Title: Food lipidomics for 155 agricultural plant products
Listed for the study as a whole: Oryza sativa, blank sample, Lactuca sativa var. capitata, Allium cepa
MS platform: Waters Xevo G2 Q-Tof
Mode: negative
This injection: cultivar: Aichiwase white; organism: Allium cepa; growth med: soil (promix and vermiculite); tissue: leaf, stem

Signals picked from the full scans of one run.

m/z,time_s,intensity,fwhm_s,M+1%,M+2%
937.539,717,4.2e2,2,-,-
669.443,717,7.1e2,3,-,-
697.493,718,2.7e2,2,-,-
696.479,718,2.9e2,2,-,-
146.961,718,2.2e2,1,-,-
197.805,718,4.6e2,3,-,-
698.481,718,2.2e2,1,-,-
123.059,719,4.1e2,3,-,-
199.800,719,3.6e2,1,-,-
195.818,719,2.6e2,2,-,-
324.718,719,3.4e2,6,-,-
110.037,719,2.0e2,2,-,-
142.884,720,3.8e2,2,-,-
669.449,720,6.3e2,2,-,-
199.806,720,2.0e2,1,-,-
144.881,720,6.4e2,2,-,-
734.454,720,5.4e2,3,-,-
136.054,720,3.5e2,1,-,-
672.470,720,5.5e2,9,-,-
134.038,720,3.5e2,3,-,-
693.440,721,2.5e2,2,-,-
696.476,721,4.6e2,2,60,-
159.974,721,2.1e2,2,-,-
146.964,721,3.0e2,2,-,-
322.714,721,4.1e2,3,-,-
219.847,721,2.7e2,3,-,-
127.049,722,2.3e2,3,-,-
696.461,722,4.6e2,4,-,-
142.880,722,3.8e2,6,-,-
159.979,722,3.6e2,1,-,-
694.445,722,3.0e2,2,-,-
139.007,722,2.2e2,2,-,-
187.939,723,3.7e2,2,-,-
101.933,723,2.7e2,3,-,-
204.942,723,4.6e2,2,-,-
322.718,724,3.8e2,3,-,-
221.841,724,2.3e2,4,-,-
130.036,725,2.5e2,1,-,-
142.884,725,5.4e2,2,-,-
137.034,725,5.1e2,3,-,-
124.049,725,2.2e2,3,-,-
187.943,725,2.7e2,3,-,-
320.719,725,3.7e2,3,-,-
159.974,726,2.3e2,4,-,-
197.810,726,3.5e2,3,-,-
951.509,726,4.0e2,3,-,-
324.709,726,3.1e2,3,-,-
231.927,726,2.3e2,2,-,-
669.450,727,5.4e2,2,-,-
937.534,727,5.2e2,5,-,-
195.808,727,2.2e2,1,-,-
131.041,727,2.2e2,2,-,-
141.938,727,2.1e2,2,-,-
693.438,728,2.7e2,4,-,-
146.962,728,3.0e2,3,-,-
939.536,728,2.9e2,1,-,-
112.995,728,2.2e2,2,-,-
101.935,728,2.1e2,2,-,-
199.804,729,4.7e2,2,-,-
696.465,729,3.6e2,4,-,-
106.038,729,3.7e2,4,-,-
694.451,729,3.6e2,2,-,-
938.539,729,3.0e2,3,-,-
136.050,730,5.3e2,1,-,-
159.973,730,3.7e2,2,-,-
110.035,730,2.7e2,2,-,-
673.484,730,2.3e2,3,-,-
261.893,730,2.2e2,1,-,-
320.714,730,6.5e2,5,-,-
672.465,730,3.7e2,7,-,-
146.881,730,2.7e2,1,-,-
669.451,731,5.9e2,4,-,-
693.450,731,4.2e2,4,-,-
157.934,731,2.3e2,4,-,-
123.055,732,3.3e2,4,-,-
187.946,732,2.2e2,3,-,-
110.039,732,2.5e2,3,-,-
136.051,732,2.4e2,4,-,-
146.965,732,2.2e2,3,-,-
670.462,733,3.0e2,2,-,-
106.040,733,3.1e2,2,-,-
320.719,733,5.5e2,3,-,-
101.938,733,2.1e2,3,-,-
671.471,733,7.7e2,2,-,-
693.437,733,2.2e2,2,-,-
101.933,733,2.2e2,2,-,-
324.717,734,3.4e2,2,-,-
195.808,734,4.8e2,3,-,-
124.049,734,3.4e2,2,-,-
670.447,734,2.8e2,5,-,-
187.937,735,4.8e2,2,-,-
197.807,735,4.1e2,5,-,-
144.883,735,3.8e2,3,-,-
127.051,735,2.8e2,2,-,-
938.535,735,2.4e2,2,-,-
669.450,735,5.7e2,5,-,-
221.846,735,2.5e2,4,-,-
672.478,736,7.8e2,6,27,-
219.846,736,3.5e2,3,-,-
693.458,736,2.4e2,2,-,-
